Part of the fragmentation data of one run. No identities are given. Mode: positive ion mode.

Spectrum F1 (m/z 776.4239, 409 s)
strong (>30%): 776.4224 725.4168 245.1120
medium (5-30%): 774.4172 583.3228 455.2641 331.1597 296.1952 230.1125 70.0643

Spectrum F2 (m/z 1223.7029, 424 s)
strong (>30%): 1223.6990
medium (5-30%): 926.4944 880.5261 583.3226 455.2642 344.1804
weak (<5%): 244.1277 229.1543

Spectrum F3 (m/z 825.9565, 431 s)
strong (>30%): 725.4152 344.1799 227.1011
medium (5-30%): 626.3491 583.3218 331.1597 296.1956 255.1102 230.1122 199.1051

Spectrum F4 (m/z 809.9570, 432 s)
strong (>30%): 360.1901
medium (5-30%): 809.9597 511.2534 283.1066 263.1375 255.1115 229.1528 215.1374
weak (<5%): 200.1380 70.0644

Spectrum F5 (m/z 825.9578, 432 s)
strong (>30%): 725.4163 344.1796 227.1015
medium (5-30%): 626.3477 583.3231 395.2636 331.1601 296.1953 230.1128 199.1069

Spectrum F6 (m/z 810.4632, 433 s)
strong (>30%): 360.1900
medium (5-30%): 263.1376
weak (<5%): 638.3525 511.2534 459.2585 308.1959 255.1110 229.1534 200.1386 70.0644

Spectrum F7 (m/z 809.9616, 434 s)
strong (>30%): 360.1901
medium (5-30%): 263.1376
weak (<5%): 638.3509 459.2592 383.2265 308.1962 229.1534 215.1375 200.1385 70.0644

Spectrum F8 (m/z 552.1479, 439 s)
strong (>30%): 291.1440 261.0060
medium (5-30%): 245.9821 229.1533 227.0183 211.9948 199.0234 123.0650 70.0640
weak (<5%): 214.0095

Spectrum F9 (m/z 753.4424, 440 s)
strong (>30%): 360.1904
medium (5-30%): 753.4405 263.1381 244.1277 229.1542 211.1433 183.1487 70.0646
weak (<5%): 116.0686

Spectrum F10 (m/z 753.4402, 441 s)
strong (>30%): 360.1899
medium (5-30%): 263.1372 229.1539 70.0643
weak (<5%): 211.1431 116.0697

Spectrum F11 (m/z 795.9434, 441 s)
strong (>30%): 215.1378
medium (5-30%): 739.4081 316.1843 245.1140 229.1535 155.0801 101.0694 70.0644

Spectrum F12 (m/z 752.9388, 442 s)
strong (>30%): 360.1906 263.1380
medium (5-30%): 229.1528 211.1417 70.0643
weak (<5%): 116.0701

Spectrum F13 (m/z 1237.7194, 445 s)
strong (>30%): 1237.7175
medium (5-30%): 926.4924 583.3248 342.1795 244.1288

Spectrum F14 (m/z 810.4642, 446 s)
strong (>30%): 360.1903
medium (5-30%): 810.4617 263.1378 229.1531
weak (<5%): 459.2591 200.1382 70.0643

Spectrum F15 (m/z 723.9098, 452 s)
strong (>30%): 723.9081 217.1324
medium (5-30%): 263.1376 245.1276 235.1427 136.0747 116.0696 70.0644

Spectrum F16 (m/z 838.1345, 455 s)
strong (>30%): 838.1315 245.1117
medium (5-30%): 827.4264 653.3608 583.3212 453.2437 340.1599 229.1535 70.0645
weak (<5%): 455.2639

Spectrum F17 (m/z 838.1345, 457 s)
strong (>30%): 838.1313 245.1120
medium (5-30%): 653.3606 583.3232 455.2641 453.2444 342.1798 340.1617 70.0646
weak (<5%): 226.1170

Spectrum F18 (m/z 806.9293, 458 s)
strong (>30%): 230.1124
medium (5-30%): 611.3544 337.2231 245.1121 213.0872 183.1477 70.0645
weak (<5%): 310.2099

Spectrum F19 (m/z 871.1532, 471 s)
strong (>30%): 871.1530 344.1803
medium (5-30%): 842.9793 653.3589 583.3222 455.2633 453.2442 340.1598 227.1009 199.1065

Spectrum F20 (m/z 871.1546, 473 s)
strong (>30%): 871.1537 344.1803
medium (5-30%): 653.3594 583.3228 455.2629 453.2448 342.1804 340.1607 227.1012 70.0648

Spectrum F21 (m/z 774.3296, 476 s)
strong (>30%): 774.3281 308.0509 183.1479
medium (5-30%): 449.1305 336.0447 326.2068 318.0602 229.1535 211.1429 70.0643

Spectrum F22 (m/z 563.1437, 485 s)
strong (>30%): 563.1424 363.0396 181.0847
medium (5-30%): 332.9931 300.0282 70.0641
weak (<5%): 120.0793

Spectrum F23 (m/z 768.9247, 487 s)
strong (>30%): 768.9237 245.1117
medium (5-30%): 710.4212 583.3235 344.1800 308.0505 229.1532 211.1427 183.1479 70.0642

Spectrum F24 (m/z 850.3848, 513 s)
strong (>30%): 244.1278
medium (5-30%): 850.3806 440.2486 411.1388 270.0602 169.1321 70.0643
weak (<5%): 607.2598 298.0554 197.1277

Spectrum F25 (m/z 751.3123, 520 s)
strong (>30%): 751.3160 284.0761 229.1537 228.0134
medium (5-30%): 116.0689 70.0644

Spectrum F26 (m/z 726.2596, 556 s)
strong (>30%): 229.1533
medium (5-30%): 726.2597 323.0502 70.0644
weak (<5%): 498.1140 351.0451 253.9934

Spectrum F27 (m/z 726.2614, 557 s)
strong (>30%): 323.0505 229.1533
medium (5-30%): 726.2606 70.0645
weak (<5%): 498.1133 351.0457 253.9924

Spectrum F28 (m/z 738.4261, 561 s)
strong (>30%): 738.4246 270.1435 268.1277 218.1483 216.1334
medium (5-30%): 736.4101 339.1649 229.1526 199.1064 139.0488

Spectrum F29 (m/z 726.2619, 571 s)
strong (>30%): 323.0510 229.1535
medium (5-30%): 726.2598 70.0645
weak (<5%): 398.2405 351.0465 253.9931 183.1482

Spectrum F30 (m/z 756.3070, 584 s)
strong (>30%): 360.1906 263.1379
medium (5-30%): 270.0603 70.0643
weak (<5%): 756.3088 195.1120

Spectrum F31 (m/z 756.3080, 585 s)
strong (>30%): 360.1902 263.1379
medium (5-30%): 270.0601 70.0642
weak (<5%): 756.3080 195.1130 126.0543

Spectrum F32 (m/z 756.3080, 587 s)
strong (>30%): 360.1905 263.1378
medium (5-30%): 270.0606 70.0642
weak (<5%): 195.1127

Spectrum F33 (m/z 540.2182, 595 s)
strong (>30%): 284.0760 228.0132
medium (5-30%): 540.2169 229.1536 180.0107
weak (<5%): 70.0650

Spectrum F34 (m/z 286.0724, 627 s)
strong (>30%): 284.0763 236.0731
medium (5-30%): 241.0212 225.9978 194.0254 132.1013
weak (<5%): 164.0152

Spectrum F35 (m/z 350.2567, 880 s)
strong (>30%): 350.2572 131.0012
medium (5-30%): 331.2148 313.2043 295.1938 231.1423 112.0273
weak (<5%): 85.1002

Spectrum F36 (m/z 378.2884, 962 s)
strong (>30%): 378.2899 112.0276
medium (5-30%): 323.2274 245.1579 75.0092

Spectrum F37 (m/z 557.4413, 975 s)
strong (>30%): 557.4418 378.2891 245.1579 112.0274
medium (5-30%): 415.2722 341.2365 323.2253 254.1640 131.0009 95.0851

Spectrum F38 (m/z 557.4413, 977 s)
strong (>30%): 557.4421 378.2885 245.1582
medium (5-30%): 415.2727 341.2358 323.2248 131.0002 112.0274 95.0853
weak (<5%): 197.1296

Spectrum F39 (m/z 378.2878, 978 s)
strong (>30%): 378.2882 323.2263 131.0012
medium (5-30%): 341.2367 223.0480 95.0855

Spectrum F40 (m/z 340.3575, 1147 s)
strong (>30%): 340.3582
medium (5-30%): 102.0917 88.0760
weak (<5%): 74.0600

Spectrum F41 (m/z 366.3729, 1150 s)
strong (>30%): 366.3743
medium (5-30%): 349.3475 149.1328 135.1174 114.0916 109.1015 97.1011 95.0859 83.0857 69.0700

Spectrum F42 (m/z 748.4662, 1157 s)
strong (>30%): 119.0856
medium (5-30%): 731.4374 133.0654

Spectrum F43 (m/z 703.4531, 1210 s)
strong (>30%): 703.4574
medium (5-30%): 563.5052
weak (<5%): 95.0855

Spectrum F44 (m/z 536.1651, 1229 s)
strong (>30%): 299.0622 281.0516 149.0449 147.0659 73.0467
medium (5-30%): 536.1669 519.1400 503.1091 326.9666 221.0845

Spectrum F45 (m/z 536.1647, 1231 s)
strong (>30%): 299.0623 281.0514 149.0449 147.0655
medium (5-30%): 536.1670 519.1403 503.1089 326.9666 221.0847 73.0466

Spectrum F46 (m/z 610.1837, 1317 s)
strong (>30%): 610.1851 355.0706 285.0098 281.0515 266.9993 221.0845 149.0445 147.0653 73.0464
medium (5-30%): 299.0620

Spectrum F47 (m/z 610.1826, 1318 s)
strong (>30%): 610.1848 355.0706 285.0100 281.0515 266.9994 221.0844 147.0652 73.0464
medium (5-30%): 299.0616 149.0445

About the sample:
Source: Burkholderia cenocepacia
MS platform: impact II
Strain: C5424
Medium: LB
Dose: 30 uM
Time: 48 h
Extract: C18 solid-phase extraction
Project: Burkholderia trimethoprim SCFM2vsLB
